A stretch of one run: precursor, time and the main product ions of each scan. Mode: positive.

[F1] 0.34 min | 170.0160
#Ion m/z,INTENSITY
65.988,54
66.020,60
66.930,72
67.021,166
68.007,60
68.017,63
68.023,447
68.984,133
69.982,268
69.989,63
70.980,357
72.042,60
83.009,999
83.016,169
84.008,60
84.015,115
85.028,190
86.028,63
86.975,121
87.962,54
88.939,60
88.953,413
105.962,94
108.966,139
110.008,63
110.920,112
111.012,202
111.927,81
112.002,67
112.010,211

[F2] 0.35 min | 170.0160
#Ion m/z,INTENSITY
65.000,50
65.926,50
66.931,49
66.935,45
67.025,47
68.017,145
68.982,127
69.984,999
69.989,166
70.980,424
70.985,102
82.927,47
83.008,324
83.014,517
84.013,119
85.959,50
86.020,50
87.964,65
88.953,320
90.083,47
92.952,109
93.028,45
106.013,45
107.960,45
108.957,45
108.964,82
110.008,82
110.918,82
110.925,164
111.009,98
111.014,188
111.021,104
112.014,62
129.017,52

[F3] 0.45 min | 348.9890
#Ion m/z,INTENSITY
83.057,90
98.966,68
104.113,50
112.100,58
112.108,80
118.091,48
127.996,48
140.006,58
141.000,217
143.011,44
145.066,79
145.969,85
145.976,96
156.021,148
157.027,156
159.082,45
161.975,54
169.026,375
171.045,408
173.025,166
186.993,55
187.009,253
189.960,162
199.049,44
200.013,182
201.014,94
201.021,140
215.033,999
216.030,93
230.998,105
231.011,47
233.003,52
246.006,53
246.021,184
259.020,175
261.038,116

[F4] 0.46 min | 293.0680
#Ion m/z,INTENSITY
74.065,40
84.047,183
86.056,63
86.064,140
88.041,96
102.061,47
114.053,112
118.050,42
130.049,69
132.067,999
154.052,40
160.063,181

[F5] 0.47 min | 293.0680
#Ion m/z,INTENSITY
82.075,43
84.044,134
86.058,67
88.040,42
89.075,41
98.096,44
101.021,42
102.055,58
104.076,73
104.108,42
107.060,46
114.051,77
114.060,261
116.071,51
130.050,157
132.066,999
151.063,40
154.054,93
160.069,41
172.064,41
234.102,50
248.090,49
248.103,43
248.154,46

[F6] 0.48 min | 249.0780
#Ion m/z,INTENSITY
56.051,93
68.051,227
72.042,227
72.050,184
84.050,69
94.068,83
98.060,88
98.097,374
98.107,98
102.057,72
110.061,999
112.037,136
114.054,284
114.092,91
117.063,77
118.073,91
119.038,67
119.090,67
128.068,742
128.076,398
130.024,69
130.050,98
130.058,79
132.079,79
140.097,69
144.064,219
144.071,162
147.072,206
147.080,183
148.111,72
152.069,112
156.141,74
158.064,134
175.068,84
185.069,70
186.055,196

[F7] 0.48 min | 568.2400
#Ion m/z,INTENSITY
145.048,58
177.091,82
178.125,325
208.134,81
226.147,314
228.163,56
244.154,930
245.157,77
245.169,66
262.168,666
388.204,81
550.251,999
551.258,143
551.279,70

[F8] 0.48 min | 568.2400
#Ion m/z,INTENSITY
178.124,211
179.130,44
208.133,50
226.146,277
227.145,45
228.168,50
244.155,999
245.167,68
262.159,206
262.173,190
388.200,48
550.251,896
551.256,134

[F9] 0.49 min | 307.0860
#Ion m/z,INTENSITY
71.015,99
86.060,119
89.020,65
98.097,65
99.010,381
101.022,999
101.030,716
115.088,99
117.061,92
125.068,65
127.040,90
131.969,85
132.063,67
141.054,162
141.062,240
144.065,112
146.120,204
159.068,816
164.098,119
174.025,80
174.066,92
174.144,114
174.154,70
189.066,70
189.077,101
193.067,90
202.123,85
203.118,200
217.064,169
219.974,77
244.117,104
246.110,87
248.136,85
261.121,147
278.189,70
279.064,104

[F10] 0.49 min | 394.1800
#Ion m/z,INTENSITY
226.145,117
244.155,999
245.158,95
376.197,115

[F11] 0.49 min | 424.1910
#Ion m/z,INTENSITY
226.144,78
244.155,999
245.158,86
262.167,204
406.207,340
407.218,46

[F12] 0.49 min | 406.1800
#Ion m/z,INTENSITY
112.114,49
178.124,168
226.145,243
227.146,45
228.160,41
244.155,999
245.159,95
262.166,108
388.198,335
389.196,42

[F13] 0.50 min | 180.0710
#Ion m/z,INTENSITY
70.064,68
77.041,263
79.055,115
91.055,125
94.063,104
94.075,86
106.066,268
107.073,297
109.097,73
115.047,68
115.056,78
118.064,148
120.079,289
121.079,91
121.087,461
121.093,355
122.061,99
122.097,276
123.071,112
134.099,704
135.031,200
135.053,122
135.093,199
135.106,999
136.074,107
136.111,384
137.082,102
137.107,112
138.099,94
146.095,102
153.067,70
162.091,141
162.126,161
163.018,91
164.015,86
164.078,117

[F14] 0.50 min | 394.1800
#Ion m/z,INTENSITY
226.146,120
244.155,999
245.159,87
376.197,159

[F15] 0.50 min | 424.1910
#Ion m/z,INTENSITY
226.143,66
244.156,999
245.158,82
262.168,113
406.210,388
407.204,53

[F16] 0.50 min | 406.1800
#Ion m/z,INTENSITY
178.124,117
226.146,218
228.163,58
244.154,999
245.158,87
262.162,48
388.197,249

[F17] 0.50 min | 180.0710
#Ion m/z,INTENSITY
77.969,100
78.035,154
80.051,127
91.054,107
98.944,87
106.028,94
106.065,80
107.052,134
107.059,80
107.071,127
107.085,164
108.084,114
120.085,605
121.035,80
121.086,124
121.095,224
122.096,84
122.104,174
132.067,87
134.073,100
134.094,264
134.102,660
135.105,999
135.115,130
136.078,150
136.105,261
137.087,144
139.038,80
147.065,124
147.103,80
150.086,140
153.072,140
162.057,137
162.093,250
165.075,125
165.081,276

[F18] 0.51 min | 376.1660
#Ion m/z,INTENSITY
96.045,51
226.141,82
226.150,117
227.159,44
244.157,999
245.150,95
245.159,42
245.175,44
358.195,48
359.190,54

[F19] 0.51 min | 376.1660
#Ion m/z,INTENSITY
62.986,40
144.067,78
150.139,44
177.105,40
214.146,63
226.146,82
244.154,999

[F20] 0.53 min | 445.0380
#Ion m/z,INTENSITY
124.005,42
137.095,42
155.098,55
159.050,68
160.075,64
164.084,55
178.097,129
200.117,47
202.025,40
209.009,57
215.062,40
234.987,55
244.123,42
246.102,45
252.146,45
252.997,999
253.012,496
253.999,104
254.007,67
255.007,51
256.118,51
268.949,40
268.973,47
271.084,47
279.957,89
305.023,40
305.082,89
313.116,42
351.001,144
355.085,53
366.053,40
380.111,51
415.192,40
427.063,42

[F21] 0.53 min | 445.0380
#Ion m/z,INTENSITY
69.033,71
131.986,54
165.000,122
170.069,102
173.087,51
177.054,66
181.059,56
192.990,107
231.013,63
235.003,90
235.034,78
239.033,51
245.120,54
252.127,54
252.986,199
252.996,999
253.006,551
253.016,299
253.999,90
254.993,113
255.002,188
267.138,54
269.151,51
270.997,56
276.106,95
283.174,56
288.050,68
298.129,49
301.148,85
340.017,88
351.015,58
370.006,54
395.016,58
410.063,61
428.068,51
428.208,56

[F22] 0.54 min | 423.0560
#Ion m/z,INTENSITY
110.975,126
115.007,71
154.966,336
154.975,131
162.082,82
187.026,105
213.008,351
231.018,999
232.035,44
244.153,544
244.164,327
262.163,136
270.972,45
270.991,51
276.004,57
329.026,49
406.201,191
406.214,181

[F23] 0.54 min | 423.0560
#Ion m/z,INTENSITY
154.961,56
154.969,188
187.028,81
187.037,54
213.007,266
231.021,999
232.026,62
244.145,81
244.156,313
262.166,57
270.979,42
287.054,55
406.207,149

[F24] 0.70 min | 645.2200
#Ion m/z,INTENSITY
110.066,75
127.042,91
144.064,118
177.091,41
210.071,84
213.087,103
255.099,995
256.098,139
256.109,49
285.116,196
303.116,236
304.114,46
321.130,999
322.124,98
339.146,83
404.146,42
429.157,59
430.176,46
447.170,57
465.171,98
573.192,46
585.251,50
627.225,282
628.229,227
645.227,118

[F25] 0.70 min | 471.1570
#Ion m/z,INTENSITY
144.065,120
177.083,59
210.073,61
210.086,40
213.085,65
243.098,51
255.098,999
256.095,70
285.111,565
303.113,75
303.127,65
304.124,52
321.131,230
321.147,66
322.136,76
453.174,58

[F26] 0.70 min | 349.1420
#Ion m/z,INTENSITY
72.944,64
97.044,56
98.060,67
98.065,200
110.972,69
114.055,125
116.071,53
118.842,45
119.093,41
130.049,313
138.057,53
143.088,77
144.061,312
144.068,307
147.077,999
153.053,53
154.091,86
154.968,73
156.067,67
157.061,46
172.032,72
179.056,54
189.092,115
190.095,75
198.059,70
203.058,55
203.119,51
227.101,91
244.115,45
286.120,41

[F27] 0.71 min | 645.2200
#Ion m/z,INTENSITY
115.046,42
144.064,43
177.085,94
195.079,99
213.095,80
255.097,917
256.099,89
303.121,321
303.133,74
304.129,45
320.709,45
321.131,999
322.135,100
324.145,40
339.128,77
339.142,159
414.159,58
447.158,42
465.178,58
466.167,51
483.189,81
627.227,431
628.231,45

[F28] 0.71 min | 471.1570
#Ion m/z,INTENSITY
100.051,61
138.138,55
144.064,275
182.088,58
192.068,91
196.061,43
200.100,41
210.072,57
213.089,64
255.097,999
256.101,115
285.106,228
285.121,94
303.118,280
303.136,92
321.126,110
321.140,177
322.139,105
335.170,49

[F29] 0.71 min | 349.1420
#Ion m/z,INTENSITY
56.052,59
98.064,159
102.057,45
109.082,66
111.059,93
114.056,95
130.049,278
130.058,230
130.976,50
135.000,54
137.054,50
138.052,93
141.113,120
143.039,48
144.060,84
144.070,241
145.071,54
147.076,999
147.088,202
156.142,111
158.001,54
158.975,59
165.035,98
169.974,61
174.082,111
175.022,98
177.091,93
187.003,52
188.026,64
189.084,150
191.064,54
201.108,77
203.056,141
205.008,59
286.010,166
302.993,50

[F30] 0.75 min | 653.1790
#Ion m/z,INTENSITY
198.976,370
281.152,463
307.093,370
308.151,388
328.043,758
329.081,851
330.087,388
347.090,370
386.933,333
435.082,592
461.024,407
461.128,463
473.125,999
507.877,463
600.494,481
624.558,370

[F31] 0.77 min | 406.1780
#Ion m/z,INTENSITY
70.038,55
96.048,60
99.032,51
139.027,75
144.061,62
153.038,89
157.049,47
171.050,130
178.126,211
182.958,49
191.133,60
195.067,64
197.022,81
208.060,57
213.017,75
215.043,141
215.063,51
226.141,93
226.149,83
227.152,77
228.161,47
228.172,47
229.004,49
242.940,79
244.156,999
245.161,221
247.023,53
259.030,64
262.162,50
262.172,188
269.049,94
328.195,170
370.192,81
388.191,265
388.204,300
390.215,53

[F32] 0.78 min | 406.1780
#Ion m/z,INTENSITY
74.060,50
94.996,50
110.977,44
112.108,79
127.039,56
130.981,46
142.128,58
150.057,85
151.897,44
162.075,46
162.084,64
169.042,87
170.997,60
171.053,101
178.118,84
178.129,121
185.993,44
190.068,44
196.029,54
197.029,117
215.036,175
216.050,56
226.145,228
228.168,79
237.072,56
244.157,999
245.159,115
245.168,131
259.911,56
262.159,75
270.111,46
295.057,56
387.963,54
388.194,218
388.215,72
389.211,181

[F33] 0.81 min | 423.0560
#Ion m/z,INTENSITY
116.074,86
128.986,51
131.053,43
154.965,71
187.027,223
213.002,212
213.021,66
214.018,75
231.019,999
232.025,47
244.152,115
244.163,71
269.068,42
270.979,102
417.920,41

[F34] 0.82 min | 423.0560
#Ion m/z,INTENSITY
110.974,54
154.962,90
154.976,96
187.031,90
204.105,40
213.005,252
230.992,60
231.018,999
231.029,234
232.038,41
244.150,50
262.168,53
270.982,56
329.024,165
344.060,52
347.025,66
406.194,70

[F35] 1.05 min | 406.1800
#Ion m/z,INTENSITY
73.046,66
77.041,53
83.039,82
94.028,61
118.084,53
127.038,100
130.052,61
143.056,113
144.062,68
144.069,80
148.003,53
171.053,209
178.120,107
178.130,65
184.985,63
210.989,63
218.032,63
226.132,53
226.149,322
228.162,137
236.120,53
244.147,255
244.157,999
245.159,224
252.084,69
270.991,58
278.081,71
292.980,61
311.170,82
342.033,58
360.061,55
366.020,63
366.280,55
371.090,74
388.201,290
389.197,69

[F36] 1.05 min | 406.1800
#Ion m/z,INTENSITY
85.027,47
127.038,42
142.127,52
144.069,40
153.042,60
155.124,42
172.135,47
178.120,113
199.996,53
209.149,47
226.141,200
228.164,108
231.867,50
244.152,999
254.121,62
262.168,156
262.175,64
263.165,58
297.140,40
299.045,58
370.195,50
388.194,316
388.212,66

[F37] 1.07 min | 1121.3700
#Ion m/z,INTENSITY
663.792,165
758.280,286
833.539,174
882.432,156
941.083,174
994.468,451
1121.361,999

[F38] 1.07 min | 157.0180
#Ion m/z,INTENSITY
65.039,144
66.981,55
68.981,50
68.998,125
72.082,53
72.994,136
83.011,58
83.020,72
83.046,64
85.028,200
93.032,55
96.019,150
97.994,67
102.039,58
103.064,247
109.037,166
111.049,999
112.045,50
116.092,50
128.053,78
130.068,108

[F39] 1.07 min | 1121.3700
#Ion m/z,INTENSITY
212.766,110
792.459,110
841.052,110
902.387,147
906.540,147
937.053,110
1003.007,171
1006.577,202
1018.106,214
1063.844,110
1105.105,110
1121.379,999

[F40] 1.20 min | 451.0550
#Ion m/z,INTENSITY
121.022,40
140.035,46
177.091,40
179.122,42
185.077,46
215.057,57
237.043,126
241.083,42
252.092,40
259.018,999
259.032,358
259.978,46
260.016,113
265.027,44
283.105,122
313.957,74
327.002,52
364.853,61

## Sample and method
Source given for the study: cover crops
Preparation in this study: Root exudates analyzed by UPLC coupled to Xevo G2-XS Q-TOF mass spectrometer in fast DDA mode.
Material: root exudate
Study: CoverCrop RootExudates LCMS/MS DDA
Accession: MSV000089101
